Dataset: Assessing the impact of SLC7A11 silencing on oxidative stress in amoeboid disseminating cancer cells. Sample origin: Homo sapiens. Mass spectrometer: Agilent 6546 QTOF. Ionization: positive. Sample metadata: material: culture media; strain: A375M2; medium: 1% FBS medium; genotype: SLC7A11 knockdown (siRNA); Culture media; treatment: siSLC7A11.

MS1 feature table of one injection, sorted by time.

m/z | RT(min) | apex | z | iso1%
901.332 | 10.11 | 6.8e3 | 2 | 59
941.107 | 10.11 | 6.7e3 | - | -
711.219 | 10.11 | 6.5e3 | - | -
712.964 | 10.11 | 6.3e3 | - | -
1043.265 | 10.11 | 6.2e3 | - | -
211.512 | 10.11 | 6.0e3 | - | -
211.495 | 10.11 | 6.0e3 | - | -
211.442 | 10.11 | 6.0e3 | - | -
457.077 | 10.11 | 5.8e3 | - | -
480.164 | 10.11 | 5.8e3 | - | -
211.638 | 10.11 | 5.7e3 | - | -
396.893 | 10.11 | 5.5e3 | - | -
493.038 | 10.13 | 3.4e4 | 1 | 16
138.090 | 10.13 | 2.1e4 | - | -
887.333 | 10.13 | 1.6e4 | 2 | 84
239.137 | 10.13 | 1.1e4 | - | -
211.421 | 10.13 | 1.0e4 | - | -
730.291 | 10.13 | 1.0e4 | - | -
202.923 | 10.13 | 1.0e4 | - | -
193.132 | 10.13 | 8.9e3 | - | -
567.208 | 10.13 | 7.3e3 | - | -
898.320 | 10.13 | 6.6e3 | 2 | 106
251.100 | 10.13 | 5.6e3 | - | -
190.178 | 10.15 | 1.5e4 | - | -
142.157 | 10.15 | 7.3e3 | - | -
456.081 | 10.15 | 5.7e3 | - | -
274.105 | 10.16 | 1.2e4 | - | -
428.259 | 10.16 | 6.2e3 | - | -
814.830 | 10.18 | 1.8e4 | 2 | 95
533.213 | 10.18 | 1.5e4 | 1 | 31
803.839 | 10.18 | 1.3e4 | 2 | 83
825.821 | 10.18 | 1.1e4 | 2 | 73
220.040 | 10.18 | 1.0e4 | - | -
194.077 | 10.18 | 8.6e3 | - | -
822.812 | 10.18 | 8.3e3 | 2 | 92
116.069 | 10.18 | 7.8e3 | - | -
180.061 | 10.20 | 2.4e4 | - | -
217.062 | 10.20 | 2.0e4 | - | -
120.010 | 10.20 | 1.7e4 | - | -
382.925 | 10.20 | 1.2e4 | - | -
321.059 | 10.20 | 1.2e4 | - | -
295.071 | 10.20 | 8.0e3 | - | -
761.187 | 10.20 | 7.7e3 | - | -
177.031 | 10.20 | 7.3e3 | - | -
583.289 | 10.20 | 7.1e3 | - | -
140.949 | 10.20 | 6.2e3 | - | -
241.029 | 10.21 | 3.8e4 | - | -
114.036 | 10.21 | 3.7e4 | - | -
203.081 | 10.21 | 1.7e4 | - | -
125.026 | 10.21 | 1.4e4 | - | -
122.026 | 10.21 | 1.1e4 | - | -
162.090 | 10.21 | 1.1e4 | - | -
298.050 | 10.21 | 1.0e4 | - | -
151.982 | 10.21 | 8.9e3 | - | -
189.067 | 10.21 | 7.2e3 | - | -
599.181 | 10.21 | 6.8e3 | - | -
264.047 | 10.21 | 6.8e3 | - | -
608.379 | 10.21 | 6.0e3 | - | -
416.091 | 10.23 | 3.3e4 | 1 | 23
789.034 | 10.23 | 1.4e4 | 1 | 39
613.072 | 10.23 | 1.3e4 | 1 | 36
474.186 | 10.23 | 5.7e3 | - | -
110.974 | 10.25 | 1.3e4 | - | -
619.087 | 10.25 | 1.1e4 | 1 | 36
372.150 | 10.25 | 6.8e3 | - | -
811.012 | 10.25 | 6.3e3 | - | -
477.074 | 10.25 | 6.1e3 | - | -
787.122 | 10.25 | 5.4e3 | - | -
829.355 | 10.26 | 4.0e4 | 1 | 46
749.175 | 10.26 | 2.6e4 | 1 | 32
1129.459 | 10.26 | 2.6e4 | 1 | 60
317.084 | 10.26 | 2.1e4 | 1 | 16
341.099 | 10.26 | 2.0e4 | - | -
114.054 | 10.26 | 1.9e4 | - | -
455.079 | 10.26 | 1.7e4 | 1 | 30
141.064 | 10.26 | 1.6e4 | - | -
211.386 | 10.26 | 1.5e4 | - | -
509.003 | 10.26 | 1.4e4 | - | -
138.090 | 10.26 | 1.4e4 | - | -
771.158 | 10.26 | 1.3e4 | 1 | 35
296.097 | 10.26 | 1.1e4 | - | -
499.053 | 10.26 | 1.0e4 | - | -
869.211 | 10.26 | 1.0e4 | 1 | 59
249.088 | 10.26 | 9.7e3 | - | -
156.092 | 10.26 | 8.4e3 | - | -
529.069 | 10.26 | 8.2e3 | - | -
705.030 | 10.26 | 8.0e3 | - | -
1407.578 | 10.26 | 7.8e3 | - | -
1071.262 | 10.26 | 7.3e3 | - | -
100.075 | 10.26 | 7.1e3 | - | -
201.067 | 10.26 | 7.1e3 | - | -
1021.282 | 10.26 | 6.9e3 | - | -
215.137 | 10.26 | 6.8e3 | - | -
1049.280 | 10.26 | 6.1e3 | - | -
245.056 | 10.26 | 6.1e3 | - | -
1043.262 | 10.26 | 5.9e3 | - | -
137.070 | 10.26 | 5.7e3 | - | -
814.379 | 10.26 | 5.7e3 | - | -
425.049 | 10.26 | 5.6e3 | - | -
184.095 | 10.26 | 5.6e3 | - | -
102.054 | 10.26 | 5.5e3 | - | -
253.047 | 10.26 | 5.4e3 | - | -
325.121 | 10.28 | 1.9e4 | 1 | 35
1113.481 | 10.28 | 1.8e4 | 1 | 63
647.018 | 10.28 | 1.8e4 | 1 | 24
765.143 | 10.28 | 1.3e4 | - | -
1135.475 | 10.28 | 1.1e4 | 1 | 72
100.038 | 10.28 | 8.1e3 | - | -
941.105 | 10.28 | 7.7e3 | - | -
509.213 | 10.28 | 7.2e3 | - | -
247.072 | 10.28 | 6.9e3 | - | -
684.965 | 10.28 | 6.6e3 | - | -
867.309 | 10.28 | 6.1e3 | - | -
711.219 | 10.28 | 5.9e3 | - | -
363.080 | 10.30 | 6.8e3 | - | -
141.137 | 10.30 | 5.5e3 | - | -
503.189 | 10.31 | 1.6e4 | 1 | 25
223.092 | 10.31 | 1.0e4 | - | -
374.902 | 10.31 | 7.7e3 | - | -
158.080 | 10.33 | 1.5e4 | - | -
267.118 | 10.33 | 1.0e4 | - | -
390.100 | 10.33 | 9.4e3 | 1 | 29
322.173 | 10.33 | 7.3e3 | - | -
713.416 | 10.33 | 7.0e3 | 1 | 54
548.143 | 10.33 | 6.8e3 | - | -
652.405 | 10.33 | 6.5e3 | - | -
269.110 | 10.33 | 6.1e3 | - | -
103.053 | 10.33 | 5.4e3 | - | -
328.126 | 10.35 | 3.3e4 | 1 | 19
300.131 | 10.35 | 3.2e4 | - | -
102.924 | 10.35 | 2.6e4 | - | -
130.085 | 10.35 | 2.0e4 | - | -
428.825 | 10.35 | 1.6e4 | - | -
180.928 | 10.35 | 1.1e4 | - | -
340.175 | 10.35 | 9.5e3 | - | -
627.314 | 10.35 | 6.4e3 | - | -
218.938 | 10.35 | 5.7e3 | - | -
236.898 | 10.36 | 3.9e4 | - | -
176.969 | 10.36 | 3.5e4 | - | -
390.878 | 10.36 | 3.3e4 | - | -
180.061 | 10.36 | 2.4e4 | - | -
116.940 | 10.36 | 2.2e4 | - | -
198.939 | 10.36 | 1.4e4 | - | -
534.117 | 10.36 | 1.4e4 | 1 | 34
242.031 | 10.36 | 1.3e4 | - | -
117.930 | 10.36 | 1.0e4 | - | -
226.053 | 10.36 | 1.0e4 | 1 | 23
126.935 | 10.36 | 9.9e3 | - | -
218.887 | 10.36 | 8.4e3 | - | -
491.295 | 10.36 | 8.3e3 | - | -
158.059 | 10.36 | 8.1e3 | - | -
148.074 | 10.36 | 6.0e3 | - | -
298.868 | 10.38 | 1.4e4 | - | -
453.339 | 10.38 | 1.1e4 | - | -
258.879 | 10.38 | 8.6e3 | - | -
109.942 | 10.38 | 8.1e3 | - | -
239.965 | 10.38 | 7.4e3 | - | -
282.890 | 10.38 | 6.9e3 | - | -
450.806 | 10.38 | 6.5e3 | - | -
304.884 | 10.38 | 5.7e3 | - | -
386.188 | 10.41 | 8.4e3 | 1 | 32
277.152 | 10.41 | 5.6e3 | - | -
323.157 | 10.43 | 1.3e4 | 1 | 22
528.195 | 10.43 | 7.0e3 | 1 | 33
140.949 | 10.43 | 6.4e3 | - | -
110.008 | 10.43 | 6.0e3 | - | -
878.327 | 10.43 | 5.8e3 | 2 | 84
870.344 | 10.43 | 5.7e3 | 2 | 69
362.188 | 10.45 | 2.3e4 | 2 | 34
295.112 | 10.45 | 1.5e4 | - | -
881.334 | 10.45 | 6.3e3 | 2 | 91
870.841 | 10.45 | 5.7e3 | - | -
701.387 | 10.46 | 2.7e4 | 1 | 33
260.183 | 10.48 | 1.5e4 | - | -
345.139 | 10.48 | 1.2e4 | - | -
136.074 | 10.48 | 6.7e3 | - | -
353.153 | 10.48 | 6.0e3 | - | -
470.183 | 10.50 | 2.6e4 | 1 | 32
340.878 | 10.50 | 7.2e3 | - | -
296.158 | 10.50 | 6.4e3 | - | -
125.026 | 10.51 | 1.2e4 | - | -
141.021 | 10.51 | 8.5e3 | - | -
440.171 | 10.51 | 7.3e3 | - | -
123.010 | 10.51 | 5.8e3 | - | -
410.923 | 10.51 | 5.6e3 | - | -
157.016 | 10.53 | 2.7e4 | - | -
382.925 | 10.53 | 2.7e4 | - | -
479.120 | 10.53 | 2.0e4 | 1 | 21
210.042 | 10.53 | 1.6e4 | - | -
252.863 | 10.53 | 1.2e4 | - | -
305.082 | 10.53 | 1.1e4 | - | -
294.977 | 10.53 | 1.1e4 | - | -
233.080 | 10.53 | 9.1e3 | - | -
215.021 | 10.53 | 8.4e3 | - | -
237.002 | 10.53 | 7.7e3 | - | -
457.125 | 10.53 | 7.1e3 | - | -
366.959 | 10.55 | 3.8e4 | 1 | 11
388.941 | 10.55 | 2.5e4 | 1 | 11
625.146 | 10.55 | 2.3e4 | 1 | 32
327.076 | 10.55 | 1.5e4 | 1 | 19
169.016 | 10.55 | 1.5e4 | - | -
467.086 | 10.55 | 1.5e4 | 1 | 27
619.129 | 10.55 | 1.3e4 | 1 | 31
534.968 | 10.55 | 1.1e4 | 1 | 22
777.189 | 10.55 | 1.1e4 | 1 | 35
540.984 | 10.55 | 1.1e4 | 1 | 27
771.173 | 10.55 | 9.1e3 | 1 | 43
631.164 | 10.55 | 8.0e3 | - | -
194.064 | 10.55 | 7.8e3 | - | -
456.823 | 10.55 | 7.3e3 | - | -
923.217 | 10.55 | 6.4e3 | 1 | 43
929.231 | 10.55 | 6.0e3 | - | -
745.413 | 10.56 | 1.5e4 | 1 | 37
384.200 | 10.56 | 9.9e3 | 2 | 56
350.982 | 10.56 | 8.9e3 | - | -
267.154 | 10.56 | 7.4e3 | - | -
383.029 | 10.56 | 6.8e3 | - | -
687.012 | 10.56 | 6.8e3 | - | -
693.028 | 10.56 | 6.6e3 | - | -
389.045 | 10.56 | 5.7e3 | - | -
242.915 | 10.58 | 1.6e4 | - | -
626.147 | 10.58 | 5.7e3 | - | -
238.043 | 10.61 | 1.9e4 | - | -
232.026 | 10.61 | 1.8e4 | - | -
272.183 | 10.61 | 1.2e4 | - | -
384.069 | 10.61 | 9.7e3 | - | -
196.915 | 10.61 | 7.6e3 | - | -
820.825 | 10.63 | 1.4e4 | - | -
1030.773 | 10.63 | 1.3e4 | 2 | 90
820.424 | 10.63 | 1.2e4 | - | -
384.149 | 10.63 | 1.1e4 | - | -
407.988 | 10.63 | 9.7e3 | - | -
823.810 | 10.63 | 8.2e3 | 1 | 46
504.175 | 10.63 | 7.2e3 | - | -
429.970 | 10.63 | 7.0e3 | - | -
322.113 | 10.63 | 6.9e3 | - | -
362.168 | 10.63 | 6.9e3 | - | -
970.005 | 10.63 | 6.4e3 | - | -
216.061 | 10.63 | 6.1e3 | - | -
297.085 | 10.63 | 5.7e3 | - | -
816.028 | 10.65 | 4.0e4 | 1 | 22
1020.034 | 10.65 | 3.2e4 | 2 | 62
816.631 | 10.65 | 2.8e4 | - | -
1019.784 | 10.65 | 2.7e4 | 2 | 130
1025.529 | 10.65 | 2.3e4 | - | -
815.828 | 10.65 | 2.1e4 | 1 | 70
1025.279 | 10.65 | 2.0e4 | 2 | 111
314.168 | 10.65 | 1.6e4 | 1 | 31
1019.533 | 10.65 | 1.4e4 | - | -
820.624 | 10.65 | 1.3e4 | - | -
1026.030 | 10.65 | 1.3e4 | - | -
1029.522 | 10.65 | 9.8e3 | 2 | 66
799.024 | 10.65 | 9.5e3 | - | -
821.026 | 10.65 | 9.5e3 | - | -
798.622 | 10.65 | 9.2e3 | - | -
1036.520 | 10.65 | 9.1e3 | - | -
824.016 | 10.65 | 9.0e3 | - | -
1025.030 | 10.65 | 8.0e3 | - | -
823.618 | 10.65 | 7.6e3 | - | -
1029.267 | 10.65 | 6.8e3 | 2 | 93
970.253 | 10.65 | 6.1e3 | - | -
776.008 | 10.65 | 5.6e3 | - | -
1035.025 | 10.65 | 5.5e3 | 1 | 73
776.203 | 10.65 | 5.5e3 | - | -
260.183 | 10.66 | 1.9e4 | - | -
438.202 | 10.66 | 1.6e4 | - | -
798.821 | 10.66 | 1.2e4 | - | -
406.214 | 10.66 | 1.1e4 | - | -
789.438 | 10.66 | 8.1e3 | - | -
823.820 | 10.66 | 7.6e3 | 1 | 49
701.486 | 10.66 | 6.5e3 | - | -
1069.520 | 10.66 | 5.7e3 | - | -
416.083 | 10.68 | 1.5e4 | - | -
336.150 | 10.68 | 1.2e4 | 1 | 31
295.111 | 10.68 | 1.2e4 | - | -
390.156 | 10.68 | 1.1e4 | - | -
293.144 | 10.68 | 9.3e3 | - | -
265.113 | 10.68 | 6.5e3 | - | -
841.833 | 10.68 | 6.3e3 | - | -
1056.775 | 10.68 | 6.1e3 | - | -
132.101 | 10.68 | 6.0e3 | - | -
158.026 | 10.68 | 5.8e3 | - | -
230.046 | 10.70 | 2.4e4 | - | -
841.237 | 10.70 | 2.0e4 | 1 | 41
841.038 | 10.70 | 1.9e4 | 1 | 34
841.439 | 10.70 | 1.6e4 | 1 | 49
841.641 | 10.70 | 1.5e4 | - | -
326.128 | 10.70 | 1.1e4 | - | -
840.840 | 10.70 | 8.0e3 | - | -
370.095 | 10.70 | 8.0e3 | - | -
824.028 | 10.70 | 7.5e3 | - | -
1062.033 | 10.70 | 6.6e3 | 2 | 79
857.354 | 10.71 | 2.8e4 | 1 | 58
1051.295 | 10.71 | 2.4e4 | 2 | 71
1129.459 | 10.71 | 2.2e4 | 1 | 68
1051.045 | 10.71 | 2.0e4 | 2 | 105
1113.481 | 10.71 | 1.5e4 | 1 | 70
1056.791 | 10.71 | 1.3e4 | - | -
447.138 | 10.71 | 1.1e4 | - | -
425.155 | 10.71 | 1.1e4 | - | -
1056.541 | 10.71 | 1.0e4 | 2 | 90
842.435 | 10.71 | 1.0e4 | - | -
1050.794 | 10.71 | 9.6e3 | - | -
1062.283 | 10.71 | 7.8e3 | - | -
515.020 | 10.71 | 7.6e3 | - | -
1057.291 | 10.71 | 7.0e3 | - | -
1060.780 | 10.71 | 6.8e3 | - | -
668.993 | 10.71 | 6.2e3 | - | -
684.966 | 10.71 | 5.7e3 | - | -
1029.535 | 10.71 | 5.6e3 | - | -
141.101 | 10.73 | 3.8e4 | 1 | 12
573.216 | 10.73 | 3.5e4 | 1 | 29
851.338 | 10.73 | 3.3e4 | 1 | 41
829.355 | 10.73 | 3.3e4 | 1 | 46
807.373 | 10.73 | 2.3e4 | 1 | 53
493.037 | 10.73 | 2.0e4 | 1 | 19
110.974 | 10.73 | 1.8e4 | - | -
1107.475 | 10.73 | 1.8e4 | 1 | 69
317.085 | 10.73 | 1.4e4 | - | -
509.003 | 10.73 | 1.4e4 | - | -
647.018 | 10.73 | 1.4e4 | - | -
1052.543 | 10.73 | 1.3e4 | 2 | 120
341.099 | 10.73 | 1.3e4 | - | -
481.170 | 10.73 | 1.3e4 | 1 | 25
325.121 | 10.73 | 1.2e4 | - | -
211.386 | 10.73 | 1.1e4 | - | -
765.141 | 10.73 | 7.5e3 | - | -
249.089 | 10.73 | 7.3e3 | - | -
100.038 | 10.73 | 7.2e3 | - | -
842.834 | 10.73 | 6.7e3 | - | -
409.178 | 10.73 | 6.1e3 | - | -
771.156 | 10.73 | 6.0e3 | - | -
586.027 | 10.73 | 5.9e3 | - | -
1021.281 | 10.73 | 5.8e3 | - | -
136.074 | 10.73 | 5.7e3 | - | -
183.111 | 10.73 | 5.5e3 | - | -
477.066 | 10.73 | 5.4e3 | - | -
183.148 | 10.75 | 3.4e4 | 1 | 13
649.146 | 10.75 | 2.8e4 | 1 | 45
655.163 | 10.75 | 2.7e4 | 1 | 33
535.258 | 10.75 | 2.5e4 | 1 | 38
158.116 | 10.75 | 2.2e4 | - | -
727.196 | 10.75 | 2.2e4 | 1 | 42
325.077 | 10.75 | 2.1e4 | 2 | 32
905.286 | 10.75 | 1.8e4 | 1 | 58
633.176 | 10.75 | 1.8e4 | 1 | 51
141.065 | 10.75 | 1.7e4 | - | -
114.054 | 10.75 | 1.5e4 | - | -
170.108 | 10.75 | 1.4e4 | - | -
455.079 | 10.75 | 1.4e4 | - | -
677.145 | 10.75 | 1.0e4 | - | -
138.090 | 10.75 | 9.2e3 | - | -
933.284 | 10.75 | 8.9e3 | - | -
165.062 | 10.75 | 8.7e3 | - | -
211.402 | 10.75 | 8.3e3 | - | -
156.091 | 10.75 | 8.3e3 | - | -
1058.290 | 10.75 | 7.8e3 | - | -
502.104 | 10.75 | 7.5e3 | 2 | 92
211.420 | 10.75 | 7.4e3 | - | -
927.267 | 10.75 | 7.2e3 | - | -
100.075 | 10.75 | 7.1e3 | - | -
775.056 | 10.75 | 6.9e3 | - | -
251.100 | 10.75 | 6.8e3 | - | -
813.377 | 10.75 | 6.1e3 | 1 | 64
261.019 | 10.76 | 3.4e4 | 1 | 17
274.095 | 10.76 | 2.6e4 | 1 | 29
825.109 | 10.76 | 2.2e4 | 1 | 35
296.158 | 10.76 | 1.7e4 | - | -
374.168 | 10.76 | 9.8e3 | - | -
181.063 | 10.76 | 9.5e3 | - | -
553.001 | 10.76 | 8.9e3 | - | -
197.058 | 10.76 | 8.7e3 | - | -
753.077 | 10.76 | 7.5e3 | 1 | 48
671.129 | 10.76 | 7.2e3 | - | -
847.088 | 10.76 | 7.2e3 | - | -
255.078 | 10.76 | 7.1e3 | - | -
244.086 | 10.76 | 6.3e3 | - | -
611.199 | 10.76 | 5.8e3 | - | -
399.024 | 10.78 | 2.6e4 | 1 | 25
374.034 | 10.78 | 1.3e4 | 2 | 53
383.168 | 10.78 | 1.1e4 | - | -
842.637 | 10.78 | 9.6e3 | - | -
356.114 | 10.78 | 9.3e3 | - | -
268.044 | 10.78 | 7.4e3 | - | -
215.083 | 10.78 | 5.8e3 | - | -
531.215 | 10.80 | 9.0e3 | - | -
417.034 | 10.80 | 6.7e3 | - | -
119.918 | 10.80 | 6.4e3 | - | -
226.075 | 10.80 | 5.7e3 | - | -
393.007 | 10.81 | 2.9e4 | - | -
396.149 | 10.81 | 2.3e4 | 1 | 23
867.244 | 10.81 | 2.0e4 | - | -
348.235 | 10.81 | 1.9e4 | - | -
867.446 | 10.81 | 1.8e4 | - | -
1084.054 | 10.81 | 1.8e4 | 2 | 69
1083.806 | 10.81 | 1.5e4 | 2 | 115
568.969 | 10.81 | 1.4e4 | 1 | 29
867.850 | 10.81 | 1.3e4 | - | -
327.117 | 10.81 | 1.3e4 | - | -
265.102 | 10.81 | 1.1e4 | - | -
